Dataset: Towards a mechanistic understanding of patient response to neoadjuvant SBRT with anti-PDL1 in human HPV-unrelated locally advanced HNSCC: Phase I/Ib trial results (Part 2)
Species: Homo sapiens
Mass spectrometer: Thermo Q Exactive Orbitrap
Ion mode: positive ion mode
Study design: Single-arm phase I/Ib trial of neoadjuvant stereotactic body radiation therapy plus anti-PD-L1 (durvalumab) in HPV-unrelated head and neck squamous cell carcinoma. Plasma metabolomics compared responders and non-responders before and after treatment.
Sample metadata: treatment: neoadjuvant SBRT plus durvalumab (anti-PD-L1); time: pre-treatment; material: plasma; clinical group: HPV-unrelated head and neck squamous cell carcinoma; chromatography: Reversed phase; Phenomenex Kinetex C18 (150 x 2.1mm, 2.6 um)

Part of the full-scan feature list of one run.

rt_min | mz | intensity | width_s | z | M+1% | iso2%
1.54 | 172.133 | 2.6e4 | 14 | - | - | -
1.54 | 70.492 | 2.5e4 | 3 | - | - | -
1.54 | 135.926 | 2.5e4 | 3 | - | - | -
1.54 | 289.980 | 2.4e4 | 4 | - | - | -
1.54 | 201.972 | 2.4e4 | 4 | - | - | -
1.54 | 86.084 | 2.4e4 | 8 | - | - | -
1.54 | 101.079 | 2.1e4 | 4 | - | - | -
1.54 | 290.887 | 2.0e4 | 3 | - | - | -
1.55 | 95.044 | 3.1e4 | 6 | - | - | -
1.55 | 110.060 | 2.3e4 | 5 | - | - | -
1.55 | 117.980 | 2.1e4 | 6 | - | - | -
1.55 | 224.076 | 2.8e5 | 13 | 1 | 8 | -
1.55 | 223.079 | 2.8e4 | 9 | - | - | -
1.55 | 101.011 | 2.7e4 | 1 | - | - | -
1.57 | 250.941 | 2.3e4 | 3 | - | - | -
1.58 | 125.060 | 3.2e4 | 17 | - | - | -
1.58 | 153.936 | 3.1e4 | 30 | - | - | -
1.58 | 146.081 | 3.0e4 | 15 | - | - | -
1.58 | 180.034 | 3.0e4 | 13 | - | - | -
1.58 | 146.980 | 2.3e4 | 4 | - | - | -
1.59 | 177.952 | 2.5e5 | 50 | - | - | -
1.59 | 107.070 | 2.4e5 | 62 | - | - | -
1.59 | 132.957 | 1.5e5 | 40 | - | - | -
1.59 | 103.095 | 7.8e4 | 15 | - | - | -
1.59 | 145.134 | 7.0e4 | 13 | - | - | -
1.59 | 163.965 | 6.9e4 | 51 | - | - | -
1.59 | 172.152 | 4.2e4 | 21 | - | - | -
1.59 | 168.123 | 3.3e4 | 10 | - | - | -
1.59 | 202.974 | 2.8e4 | 11 | - | - | -
1.59 | 187.931 | 2.7e4 | 5 | - | - | -
1.59 | 323.885 | 2.5e4 | 7 | - | - | -
1.59 | 136.925 | 2.5e4 | 10 | - | - | -
1.59 | 226.073 | 2.4e4 | 3 | - | - | -
1.59 | 403.968 | 2.3e4 | 5 | - | - | -
1.59 | 173.117 | 2.3e4 | 8 | - | - | -
1.59 | 181.033 | 2.8e4 | 13 | - | - | -
1.59 | 139.963 | 2.8e4 | 14 | - | - | -
1.59 | 227.200 | 2.7e4 | 8 | - | - | -
1.59 | 209.153 | 2.5e4 | 13 | - | - | -
1.60 | 148.097 | 6.9e4 | 18 | - | - | -
1.60 | 169.122 | 5.0e4 | 59 | - | - | -
1.60 | 142.123 | 4.6e4 | 19 | - | - | -
1.60 | 204.989 | 4.0e4 | 7 | - | - | -
1.60 | 214.988 | 2.9e4 | 2 | - | - | -
1.60 | 236.096 | 2.7e4 | 7 | - | - | -
1.60 | 200.996 | 2.3e4 | 4 | - | - | -
1.60 | 115.039 | 2.3e4 | 6 | - | - | -
1.60 | 129.054 | 2.1e4 | 5 | - | - | -
1.60 | 99.014 | 5.0e4 | 4 | - | - | -
1.60 | 176.128 | 2.6e4 | 11 | - | - | -
1.60 | 115.095 | 2.3e4 | 5 | - | - | -
1.61 | 252.071 | 2.5e5 | 17 | - | - | -
1.61 | 143.931 | 7.3e4 | 36 | - | - | -
1.61 | 391.284 | 6.7e4 | 56 | - | - | -
1.61 | 229.055 | 4.7e4 | 13 | - | - | -
1.61 | 153.998 | 2.2e4 | 3 | - | - | -
1.63 | 111.055 | 4.7e4 | 43 | - | - | -
1.63 | 266.086 | 2.6e4 | 11 | - | - | -
1.63 | 229.011 | 2.4e4 | 3 | - | - | -
1.63 | 135.925 | 2.2e4 | 3 | - | - | -
1.64 | 234.133 | 3.1e4 | 23 | - | - | -
1.65 | 122.547 | 8.9e4 | 2 | - | - | -
1.65 | 183.138 | 2.8e4 | 8 | - | - | -
1.65 | 241.216 | 2.8e4 | 4 | - | - | -
1.65 | 138.980 | 2.7e4 | 12 | - | - | -
1.65 | 352.045 | 2.3e4 | 4 | - | - | -
1.65 | 127.112 | 2.1e4 | 4 | - | - | -
1.65 | 88.023 | 2.4e4 | 4 | - | - | -
1.67 | 224.128 | 7.4e4 | 14 | - | - | -
1.67 | 101.011 | 3.6e4 | 5 | - | - | -
1.67 | 370.999 | 2.9e4 | 5 | - | - | -
1.67 | 193.034 | 2.7e4 | 4 | - | - | -
1.67 | 173.117 | 2.5e4 | 3 | - | - | -
1.67 | 242.982 | 1.6e5 | 56 | - | - | -
1.67 | 99.014 | 4.6e4 | 4 | - | - | -
1.68 | 237.945 | 2.3e4 | 5 | - | - | -
1.68 | 69.994 | 2.1e4 | 3 | - | - | -
1.69 | 233.138 | 3.5e4 | 30 | - | - | -
1.69 | 138.480 | 3.3e4 | 7 | - | - | -
1.69 | 185.153 | 2.9e4 | 11 | - | - | -
1.70 | 99.044 | 1.0e5 | 57 | - | - | -
1.70 | 129.102 | 1.0e5 | 2 | - | - | -
1.70 | 187.096 | 9.5e4 | 57 | - | - | -
1.70 | 125.071 | 8.6e4 | 5 | - | - | -
1.70 | 197.992 | 3.4e4 | 27 | - | - | -
1.70 | 208.133 | 8.9e4 | 2 | - | - | -
1.70 | 227.982 | 8.3e4 | 13 | - | - | -
1.70 | 222.112 | 4.6e4 | 1 | - | - | -
1.70 | 168.123 | 3.7e4 | 2 | - | - | -
1.71 | 186.956 | 2.1e5 | 31 | - | - | -
1.71 | 151.097 | 1.3e5 | 14 | - | - | -
1.71 | 182.081 | 9.0e4 | 2 | - | - | -
1.71 | 155.994 | 6.8e4 | 8 | - | - | -
1.71 | 166.097 | 5.4e4 | 3 | - | - | -
1.71 | 135.970 | 4.8e4 | 50 | - | - | -
1.71 | 128.951 | 3.6e5 | 24 | - | - | -
1.71 | 117.959 | 2.6e5 | 52 | - | - | -
1.71 | 111.984 | 1.6e5 | 15 | - | - | -
1.71 | 112.519 | 1.4e5 | 3 | - | - | -
1.71 | 100.513 | 1.4e5 | 52 | - | - | -
1.71 | 709.791 | 1.0e5 | 1 | - | - | -
1.71 | 140.951 | 1.0e5 | 54 | - | - | -
1.71 | 213.098 | 7.4e4 | 1 | - | - | -
1.71 | 119.957 | 4.6e4 | 48 | - | - | -
1.72 | 191.978 | 3.5e5 | 2 | - | - | -
1.72 | 195.123 | 3.5e5 | 2 | - | - | -
1.72 | 140.996 | 3.1e5 | 66 | - | - | -
1.72 | 354.011 | 2.6e5 | 14 | - | - | -
1.72 | 148.953 | 2.4e5 | 2 | - | - | -
1.72 | 147.977 | 2.1e5 | 2 | - | - | -
1.72 | 178.991 | 1.8e5 | 16 | - | - | -
1.72 | 349.007 | 1.8e5 | 56 | - | - | -
1.72 | 192.138 | 1.6e5 | 1 | - | - | -
1.72 | 324.216 | 1.6e5 | 11 | - | - | -
1.72 | 150.996 | 1.6e5 | 10 | - | - | -
1.72 | 98.961 | 1.4e5 | 58 | - | - | -
1.72 | 356.009 | 1.2e5 | 5 | - | - | -
1.72 | 125.972 | 1.1e5 | 6 | - | - | -
1.72 | 180.159 | 1.0e5 | 58 | - | - | -
1.72 | 659.835 | 9.5e4 | 2 | - | - | -
1.72 | 165.031 | 9.1e4 | 58 | - | - | -
1.72 | 389.988 | 7.2e4 | 2 | - | - | -
1.72 | 391.985 | 6.8e4 | 2 | - | - | -
1.72 | 334.911 | 6.7e4 | 6 | - | - | -
1.72 | 100.957 | 6.5e4 | 55 | - | - | -
1.72 | 81.520 | 6.3e4 | 4 | - | - | -
1.72 | 127.075 | 5.8e4 | 28 | - | - | -
1.72 | 310.022 | 5.7e4 | 10 | - | - | -
1.72 | 331.915 | 5.3e4 | 11 | - | - | -
1.72 | 354.284 | 4.7e4 | 5 | - | - | -
1.72 | 151.075 | 3.8e4 | 6 | - | - | -
1.72 | 126.091 | 3.3e5 | 1 | - | - | -
1.72 | 150.128 | 3.3e5 | 3 | - | - | -
1.72 | 219.043 | 3.0e5 | 2 | - | - | -
1.72 | 89.060 | 1.3e5 | 67 | - | - | -
1.72 | 100.967 | 1.3e5 | 52 | - | - | -
1.72 | 170.045 | 8.4e4 | 1 | - | - | -
1.72 | 631.803 | 8.4e4 | 2 | - | - | -
1.72 | 143.118 | 8.2e4 | 2 | - | - | -
1.72 | 79.498 | 6.6e4 | 52 | - | - | -
1.72 | 125.964 | 5.4e4 | 5 | - | - | -
1.72 | 119.014 | 4.3e4 | 6 | - | - | -
1.72 | 102.066 | 4.0e4 | 7 | - | - | -
1.72 | 83.085 | 4.0e4 | 15 | - | - | -
1.72 | 290.977 | 3.9e4 | 7 | - | - | -
1.72 | 229.011 | 3.8e4 | 2 | - | - | -
1.73 | 130.065 | 3.7e5 | 2 | - | - | -
1.73 | 170.060 | 3.4e5 | 2 | - | - | -
1.73 | 308.019 | 3.3e5 | 1 | - | - | -
1.73 | 276.180 | 2.9e5 | 1 | - | - | -
1.73 | 137.987 | 2.7e5 | 4 | - | - | -
1.73 | 155.107 | 2.7e5 | 2 | - | - | -
1.73 | 143.073 | 2.6e5 | 1 | - | - | -
1.73 | 307.022 | 2.5e5 | 1 | - | - | -
1.73 | 136.112 | 1.6e5 | 2 | - | - | -
1.73 | 95.085 | 1.4e5 | 2 | - | - | -
1.73 | 169.977 | 1.4e5 | 16 | - | - | -
1.73 | 173.130 | 1.4e5 | 2 | - | - | -
1.73 | 178.949 | 1.1e5 | 15 | - | - | -
1.73 | 188.978 | 1.0e5 | 45 | - | - | -
1.73 | 91.054 | 9.8e4 | 2 | - | - | -
1.73 | 168.999 | 7.7e4 | 5 | - | - | -
1.73 | 151.112 | 6.4e4 | 14 | - | - | -
1.73 | 156.981 | 5.0e4 | 3 | - | - | -
1.73 | 175.012 | 4.6e4 | 7 | - | - | -
1.73 | 133.101 | 3.9e4 | 26 | - | - | -
1.73 | 135.080 | 3.2e4 | 2 | - | - | -
1.73 | 201.008 | 3.1e5 | 7 | - | - | -
1.73 | 300.201 | 2.6e5 | 1 | - | - | -
1.73 | 181.988 | 1.9e5 | 11 | - | - | -
1.73 | 143.981 | 1.9e5 | 13 | - | - | -
1.73 | 195.113 | 1.5e5 | 2 | - | - | -
1.73 | 69.045 | 1.3e5 | 7 | - | - | -
1.73 | 301.140 | 1.1e5 | 3 | - | - | -
1.73 | 165.983 | 1.1e5 | 5 | - | - | -
1.73 | 262.038 | 9.1e4 | 1 | - | - | -
1.73 | 166.991 | 8.1e4 | 4 | - | - | -
1.73 | 149.988 | 8.1e4 | 3 | - | - | -
1.73 | 153.091 | 7.8e4 | 59 | - | - | -
1.73 | 99.014 | 7.3e4 | 2 | - | - | -
1.73 | 109.101 | 5.8e4 | 14 | - | - | -
1.73 | 70.492 | 5.3e4 | 1 | - | - | -
1.73 | 94.065 | 4.9e4 | 3 | - | - | -
1.73 | 123.080 | 4.6e4 | 5 | - | - | -
1.73 | 219.019 | 4.5e4 | 5 | - | - | -
1.73 | 208.190 | 3.8e4 | 4 | - | - | -
1.73 | 324.883 | 3.6e4 | 3 | - | - | -
1.73 | 165.091 | 3.0e4 | 6 | - | - | -
1.74 | 295.128 | 2.0e5 | 1 | - | - | -
1.74 | 192.105 | 1.9e5 | 1 | - | - | -
1.74 | 242.034 | 1.9e5 | 6 | - | - | -
1.74 | 111.039 | 1.0e5 | 9 | - | - | -
1.74 | 112.967 | 7.7e4 | 6 | - | - | -
1.74 | 203.994 | 7.7e4 | 4 | - | - | -
1.74 | 110.060 | 6.3e4 | 2 | - | - | -
1.74 | 196.993 | 5.7e4 | 4 | - | - | -
1.74 | 182.012 | 5.2e4 | 2 | - | - | -
1.74 | 127.967 | 4.8e4 | 14 | - | - | -
1.74 | 125.096 | 4.8e4 | 11 | - | - | -
1.74 | 125.529 | 4.8e4 | 6 | - | - | -
1.74 | 237.020 | 4.5e4 | 4 | - | - | -
1.74 | 200.996 | 4.5e4 | 4 | - | - | -
1.74 | 166.999 | 4.4e4 | 3 | - | - | -
1.74 | 215.010 | 3.5e4 | 3 | - | - | -
1.75 | 227.175 | 3.5e5 | 2 | - | - | -
1.75 | 388.253 | 2.7e5 | 1 | - | - | -
1.75 | 313.085 | 2.1e5 | 1 | - | - | -
1.75 | 171.034 | 1.0e5 | 10 | - | - | -
1.75 | 247.144 | 1.0e5 | 1 | - | - | -
1.75 | 167.107 | 9.9e4 | 4 | - | - | -
1.75 | 143.107 | 8.2e4 | 2 | - | - | -
1.75 | 81.070 | 6.3e4 | 6 | - | - | -
1.75 | 166.004 | 3.4e4 | 8 | - | - | -
1.75 | 432.280 | 2.7e5 | 1 | - | - | -
1.75 | 769.435 | 1.5e5 | 1 | - | - | -
1.75 | 116.524 | 9.1e4 | 3 | - | - | -
1.75 | 190.050 | 8.8e4 | 2 | - | - | -
1.75 | 219.976 | 7.0e4 | 5 | - | - | -
1.75 | 169.086 | 5.2e4 | 24 | - | - | -
1.75 | 127.039 | 4.6e4 | 1 | - | - | -
1.76 | 130.159 | 1.6e5 | 1 | - | - | -
1.76 | 153.127 | 1.2e5 | 2 | - | - | -
1.76 | 397.071 | 7.2e4 | 4 | - | - | -
1.76 | 340.259 | 2.5e5 | 1 | - | - | -
1.76 | 135.101 | 2.1e5 | 3 | - | - | -
1.76 | 769.502 | 9.6e4 | 2 | - | - | -
1.77 | 585.270 | 3.6e5 | 1 | - | - | -
1.77 | 130.050 | 2.5e5 | 2 | - | - | -
1.77 | 197.128 | 2.1e5 | 2 | - | - | -
1.77 | 85.078 | 1.7e5 | 5 | - | - | -
1.77 | 176.143 | 9.7e4 | 2 | - | - | -
1.77 | 759.885 | 1.3e5 | 2 | - | - | -
1.77 | 98.096 | 7.4e4 | 8 | - | - | -
1.78 | 851.870 | 2.7e5 | 2 | - | - | -
1.78 | 171.138 | 2.5e5 | 2 | - | - | -
1.78 | 881.949 | 1.9e5 | 2 | - | - | -
1.78 | 851.837 | 1.3e5 | 2 | - | - | -
1.78 | 881.848 | 1.2e5 | 2 | - | - | -
1.78 | 189.148 | 1.2e5 | 2 | - | - | -
1.79 | 780.912 | 2.7e5 | 2 | - | - | -
1.79 | 245.149 | 1.9e5 | 1 | - | - | -
1.79 | 112.519 | 1.9e5 | 5 | - | - | -
1.79 | 180.065 | 3.5e5 | 2 | - | - | -
1.79 | 966.664 | 3.4e5 | 2 | - | - | -
1.79 | 966.383 | 2.7e5 | 2 | 3 | 105 | -
1.79 | 105.033 | 2.2e5 | 1 | - | - | -
1.79 | 915.523 | 2.1e5 | 1 | - | - | -
1.79 | 966.273 | 1.8e5 | 1 | 3 | 218 | -
1.79 | 966.830 | 1.7e5 | 2 | - | - | -
1.79 | 915.735 | 1.7e5 | 1 | - | - | -
1.79 | 185.165 | 1.6e5 | 2 | - | - | -
1.79 | 171.099 | 1.1e5 | 9 | - | - | -
1.80 | 966.773 | 2.5e5 | 2 | - | - | -
1.80 | 94.045 | 2.4e5 | 11 | - | - | -
1.80 | 174.185 | 1.5e5 | 1 | - | - | -
1.80 | 213.141 | 1.1e5 | 2 | - | - | -
1.80 | 183.101 | 7.9e4 | 9 | - | - | -
1.80 | 257.167 | 1.9e5 | 2 | - | - | -
1.80 | 121.028 | 1.7e5 | 1 | - | - | -
1.80 | 279.131 | 1.5e5 | 1 | - | - | -
1.80 | 122.547 | 8.8e4 | 8 | - | - | -
1.80 | 959.439 | 8.4e4 | 3 | - | - | -
1.80 | 171.993 | 4.5e4 | 2 | - | - | -
1.81 | 227.010 | 3.6e5 | 11 | - | - | -
1.81 | 211.144 | 3.5e5 | 2 | - | - | -
1.81 | 139.018 | 2.1e5 | 9 | - | - | -
1.81 | 124.956 | 1.4e5 | 10 | - | - | -
1.81 | 182.022 | 1.2e5 | 10 | - | - | -
1.81 | 224.011 | 1.2e5 | 11 | - | - | -
1.81 | 93.037 | 1.1e5 | 3 | - | - | -
1.81 | 227.154 | 9.1e4 | 1 | - | - | -
1.81 | 558.290 | 9.1e4 | 2 | - | - | -
1.81 | 142.991 | 8.4e4 | 5 | - | - | -
1.81 | 215.128 | 8.3e4 | 2 | - | - | -
1.81 | 367.991 | 8.1e4 | 7 | - | - | -
1.81 | 73.065 | 8.0e4 | 4 | - | - | -
1.81 | 86.060 | 7.9e4 | 7 | - | - | -
1.81 | 143.959 | 7.5e4 | 5 | - | - | -
1.81 | 81.520 | 7.4e4 | 3 | - | - | -
1.81 | 168.998 | 7.3e4 | 7 | - | - | -
1.81 | 280.162 | 7.1e4 | 5 | - | - | -
1.81 | 123.055 | 7.1e4 | 5 | - | - | -
1.81 | 132.957 | 6.7e4 | 4 | - | - | -
1.81 | 90.055 | 6.2e4 | 5 | - | - | -
1.81 | 199.180 | 6.1e4 | 3 | - | - | -
1.81 | 180.990 | 5.9e4 | 5 | - | - | -
1.81 | 149.117 | 5.9e4 | 2 | - | - | -
1.81 | 383.982 | 5.8e4 | 4 | - | - | -
1.81 | 151.112 | 5.7e4 | 6 | - | - | -
1.81 | 149.988 | 5.6e4 | 7 | - | - | -
1.81 | 125.986 | 4.8e4 | 3 | - | - | -
1.81 | 112.519 | 2.4e5 | 2 | - | - | -
1.81 | 134.060 | 2.3e5 | 3 | - | - | -
1.81 | 183.020 | 2.3e5 | 9 | - | - | -
1.81 | 169.122 | 1.1e5 | 3 | - | - | -
1.81 | 85.067 | 7.5e4 | 3 | - | - | -
1.81 | 185.007 | 7.4e4 | 8 | - | - | -
1.81 | 347.221 | 7.3e4 | 1 | - | - | -
1.81 | 125.972 | 7.0e4 | 4 | - | - | -
1.81 | 102.055 | 6.8e4 | 9 | - | - | -
1.81 | 97.991 | 6.6e4 | 5 | - | - | -
1.81 | 169.086 | 6.5e4 | 4 | - | - | -
1.81 | 102.535 | 5.9e4 | 4 | - | - | -
1.81 | 85.087 | 4.8e4 | 4 | - | - | -
1.81 | 141.091 | 4.7e4 | 3 | - | - | -
1.82 | 86.087 | 4.5e4 | 4 | - | - | -
1.82 | 70.492 | 4.2e4 | 5 | - | - | -
1.82 | 300.216 | 1.0e5 | 2 | - | - | -
1.82 | 330.227 | 6.9e4 | 3 | - | - | -
1.82 | 202.144 | 6.6e4 | 1 | - | - | -
1.82 | 302.019 | 6.3e4 | 6 | - | - | -
1.83 | 177.102 | 8.2e4 | 1 | - | - | -
1.83 | 116.070 | 7.1e4 | 6 | - | - | -
1.83 | 82.537 | 5.8e4 | 3 | - | - | -
1.83 | 217.979 | 3.0e5 | 9 | - | - | -
1.83 | 270.040 | 2.6e5 | 3 | - | - | -
1.83 | 269.042 | 2.3e5 | 3 | - | - | -
1.83 | 138.995 | 1.6e5 | 10 | - | - | -
1.83 | 160.983 | 1.5e5 | 11 | - | - | -
1.83 | 267.042 | 1.2e5 | 3 | - | - | -
1.83 | 219.976 | 1.2e5 | 6 | - | - | -
1.83 | 113.071 | 1.1e5 | 6 | - | - | -
1.83 | 85.078 | 1.1e5 | 2 | - | - | -
1.83 | 182.018 | 9.7e4 | 7 | - | - | -
1.83 | 718.279 | 8.1e4 | 3 | - | - | -
1.83 | 237.020 | 7.6e4 | 7 | - | - | -
1.83 | 99.959 | 7.3e4 | 5 | - | - | -
1.83 | 175.034 | 7.2e4 | 3 | - | - | -
1.83 | 293.147 | 7.1e4 | 2 | - | - | -
1.83 | 153.091 | 7.0e4 | 6 | - | - | -
1.83 | 122.096 | 6.8e4 | 9 | - | - | -
1.83 | 166.991 | 6.7e4 | 5 | - | - | -
1.83 | 116.107 | 6.4e4 | 3 | - | - | -
1.83 | 378.041 | 6.4e4 | 7 | - | - | -
1.83 | 228.195 | 4.7e4 | 7 | - | - | -
1.83 | 158.154 | 4.4e4 | 5 | - | - | -
1.84 | 520.340 | 2.9e5 | 9 | - | - | -
1.84 | 132.035 | 2.8e5 | 7 | - | - | -
1.84 | 218.978 | 2.7e5 | 5 | - | - | -
1.84 | 89.507 | 2.6e5 | 11 | - | - | -
1.84 | 200.012 | 1.9e5 | 7 | - | - | -
1.84 | 213.983 | 1.9e5 | 9 | - | - | -
1.84 | 228.007 | 1.8e5 | 11 | - | - | -
1.84 | 200.070 | 1.7e5 | 2 | - | - | -
1.84 | 302.232 | 1.7e5 | 2 | - | - | -
1.84 | 88.112 | 1.6e5 | 22 | - | - | -
1.84 | 116.524 | 1.3e5 | 5 | - | - | -
1.84 | 108.023 | 1.2e5 | 12 | - | - | -
1.84 | 152.995 | 1.2e5 | 11 | - | - | -
1.84 | 102.066 | 1.1e5 | 9 | - | - | -
1.84 | 251.185 | 1.1e5 | 2 | - | - | -
1.84 | 86.096 | 1.1e5 | 5 | - | - | -
1.84 | 188.978 | 1.0e5 | 5 | - | - | -
1.84 | 546.354 | 1.0e5 | 5 | - | - | -
1.84 | 182.012 | 9.4e4 | 8 | - | - | -
1.84 | 271.238 | 9.1e4 | 2 | - | - | -
1.84 | 271.038 | 8.9e4 | 4 | - | - | -
1.84 | 112.967 | 8.8e4 | 4 | - | - | -
1.84 | 178.949 | 7.5e4 | 6 | - | - | -
1.84 | 155.994 | 7.4e4 | 5 | - | - | -
1.84 | 136.112 | 6.5e4 | 8 | - | - | -
1.84 | 224.988 | 5.5e4 | 6 | - | - | -
1.84 | 207.174 | 5.2e4 | 3 | - | - | -
1.84 | 227.175 | 5.1e4 | 1 | - | - | -
1.84 | 354.011 | 4.6e4 | 3 | - | - | -
1.84 | 99.080 | 4.4e4 | 2 | - | - | -
1.84 | 166.004 | 3.3e4 | 2 | - | - | -
1.85 | 153.993 | 3.2e5 | 10 | - | - | -
1.85 | 196.017 | 3.0e5 | 8 | - | - | -
1.85 | 560.306 | 2.5e5 | 2 | - | - | -
1.85 | 338.232 | 1.9e5 | 2 | - | - | -
1.85 | 202.216 | 1.8e5 | 2 | - | - | -
1.85 | 358.258 | 1.5e5 | 2 | - | - | -
1.85 | 380.255 | 1.4e5 | 8 | - | - | -
1.85 | 130.522 | 1.3e5 | 8 | - | - | -
1.85 | 165.091 | 1.2e5 | 2 | - | - | -
1.85 | 165.983 | 9.0e4 | 5 | - | - | -
1.85 | 349.237 | 7.6e4 | 1 | - | - | -
1.85 | 190.979 | 6.4e4 | 6 | - | - | -
1.85 | 192.022 | 6.3e4 | 6 | - | - | -
1.85 | 190.050 | 6.0e4 | 4 | - | - | -
1.85 | 125.529 | 5.9e4 | 5 | - | - | -
1.85 | 159.986 | 5.9e4 | 4 | - | - | -
1.85 | 391.284 | 5.8e4 | 5 | - | - | -
1.85 | 100.957 | 5.6e4 | 3 | - | - | -
1.85 | 164.067 | 5.5e4 | 5 | - | - | -
1.85 | 194.117 | 5.3e4 | 6 | - | - | -
1.85 | 193.122 | 5.0e4 | 6 | - | - | -
1.85 | 211.132 | 3.6e4 | 5 | - | - | -
1.85 | 207.017 | 3.0e5 | 7 | - | - | -
1.85 | 114.016 | 1.4e5 | 10 | - | - | -
1.85 | 81.070 | 1.4e5 | 2 | - | - | -
1.85 | 274.183 | 1.2e5 | 1 | - | - | -
1.85 | 219.174 | 1.2e5 | 2 | - | - | -
1.85 | 262.237 | 1.1e5 | 1 | - | - | -
1.85 | 198.149 | 1.1e5 | 2 | - | - | -
1.85 | 229.143 | 9.2e4 | 2 | - | - | -
1.85 | 119.089 | 6.9e4 | 8 | - | - | -
1.85 | 142.984 | 6.6e4 | 5 | - | - | -
1.85 | 69.994 | 4.9e4 | 3 | - | - | -
